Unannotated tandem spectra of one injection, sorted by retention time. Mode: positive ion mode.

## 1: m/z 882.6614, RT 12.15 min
| m/z | rel. int. |
|---|---|
| 129.050 | 7 |
| 219.174 | 7 |
| 243.155 | 7 |
| 309.275 | 10 |
| 312.299 | 9 |
| 371.377 | 8 |
| 448.230 | 10 |
| 459.378 | 7 |
| 511.227 | 8 |
| 878.732 | 9 |
| 879.661 | 27 |
| 880.640 | 21 |
| 880.674 | 31 |
| 882.659 | 100 |

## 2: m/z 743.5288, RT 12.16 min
| m/z | rel. int. |
|---|---|
| 115.077 | 16 |
| 117.092 | 17 |
| 157.121 | 27 |
| 233.172 | 27 |
| 365.126 | 11 |
| 380.241 | 11 |
| 409.262 | 15 |
| 438.788 | 14 |
| 447.298 | 17 |
| 505.327 | 11 |
| 563.372 | 15 |
| 739.612 | 25 |
| 740.602 | 25 |
| 741.588 | 100 |

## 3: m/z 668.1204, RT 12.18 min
| m/z | rel. int. |
|---|---|
| 175.134 | 53 |
| 186.124 | 51 |
| 244.168 | 44 |
| 389.251 | 56 |
| 409.263 | 56 |
| 438.287 | 60 |
| 447.291 | 80 |
| 467.307 | 63 |
| 505.336 | 48 |
| 621.418 | 56 |
| 664.557 | 100 |
| 665.556 | 72 |
| 666.570 | 41 |
| 668.120 | 96 |

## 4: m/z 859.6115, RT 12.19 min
| m/z | rel. int. |
|---|---|
| 117.089 | 19 |
| 215.162 | 11 |
| 219.177 | 13 |
| 233.169 | 12 |
| 522.342 | 11 |
| 523.404 | 14 |
| 543.442 | 17 |
| 680.612 | 14 |
| 792.593 | 100 |
| 793.593 | 39 |
| 853.583 | 12 |
| 855.586 | 13 |
| 856.629 | 20 |
| 857.622 | 17 |

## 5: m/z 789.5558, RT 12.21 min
| m/z | rel. int. |
|---|---|
| 133.088 | 13 |
| 233.076 | 12 |
| 279.082 | 23 |
| 293.136 | 13 |
| 309.276 | 80 |
| 445.227 | 26 |
| 446.231 | 12 |
| 557.422 | 20 |
| 764.514 | 12 |
| 765.185 | 15 |
| 785.596 | 31 |
| 786.609 | 37 |
| 787.608 | 41 |
| 789.546 | 100 |

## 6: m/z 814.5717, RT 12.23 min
| m/z | rel. int. |
|---|---|
| 177.116 | 11 |
| 249.110 | 18 |
| 265.257 | 11 |
| 293.138 | 16 |
| 309.278 | 100 |
| 310.279 | 21 |
| 513.393 | 61 |
| 514.402 | 18 |
| 558.426 | 10 |
| 747.586 | 14 |
| 811.594 | 30 |
| 812.098 | 24 |
| 812.587 | 39 |
| 814.575 | 51 |

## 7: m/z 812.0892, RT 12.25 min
| m/z | rel. int. |
|---|---|
| 175.148 | 11 |
| 293.136 | 14 |
| 309.276 | 100 |
| 310.283 | 9 |
| 342.226 | 9 |
| 393.202 | 9 |
| 513.397 | 23 |
| 513.483 | 9 |
| 514.385 | 9 |
| 557.420 | 13 |
| 808.536 | 10 |
| 809.595 | 29 |
| 809.650 | 22 |
| 812.092 | 26 |

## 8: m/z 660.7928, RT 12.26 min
| m/z | rel. int. |
|---|---|
| 115.077 | 7 |
| 117.091 | 15 |
| 157.121 | 18 |
| 175.132 | 20 |
| 233.174 | 20 |
| 291.215 | 8 |
| 309.278 | 100 |
| 310.282 | 34 |
| 311.293 | 13 |
| 389.251 | 13 |
| 447.296 | 15 |
| 505.334 | 15 |
| 563.367 | 10 |
| 621.419 | 11 |

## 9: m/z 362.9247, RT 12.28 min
| m/z | rel. int. |
|---|---|
| 90.973 | 17 |
| 105.033 | 71 |
| 106.037 | 5 |
| 133.100 | 11 |
| 163.074 | 100 |
| 164.079 | 30 |
| 243.095 | 11 |
| 286.123 | 10 |
| 360.275 | 5 |
| 361.149 | 7 |
| 361.215 | 9 |

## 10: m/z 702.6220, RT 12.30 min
| m/z | rel. int. |
|---|---|
| 133.104 | 16 |
| 159.115 | 19 |
| 163.073 | 17 |
| 233.074 | 24 |
| 283.262 | 13 |
| 309.276 | 100 |
| 310.277 | 26 |
| 365.137 | 77 |
| 401.217 | 17 |
| 632.458 | 13 |
| 664.627 | 16 |
| 698.563 | 16 |
| 699.555 | 39 |
| 700.555 | 14 |

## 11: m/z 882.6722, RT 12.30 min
| m/z | rel. int. |
|---|---|
| 137.097 | 10 |
| 226.931 | 9 |
| 283.263 | 9 |
| 311.295 | 29 |
| 312.292 | 15 |
| 328.274 | 9 |
| 374.164 | 11 |
| 392.174 | 10 |
| 721.561 | 9 |
| 879.666 | 25 |
| 879.893 | 9 |
| 880.595 | 11 |
| 880.706 | 28 |
| 882.665 | 100 |

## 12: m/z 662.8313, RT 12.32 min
| m/z | rel. int. |
|---|---|
| 117.092 | 66 |
| 157.121 | 33 |
| 175.133 | 100 |
| 215.144 | 44 |
| 233.172 | 71 |
| 244.165 | 31 |
| 291.217 | 35 |
| 310.279 | 35 |
| 389.248 | 46 |
| 438.287 | 42 |
| 447.291 | 84 |
| 505.331 | 64 |
| 563.381 | 76 |
| 621.415 | 68 |

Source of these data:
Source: Homo sapiens
Acquired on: maXis
Study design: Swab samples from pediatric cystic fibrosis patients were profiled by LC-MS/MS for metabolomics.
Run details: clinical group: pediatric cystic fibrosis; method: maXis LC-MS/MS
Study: Pediatric CF samples
MassIVE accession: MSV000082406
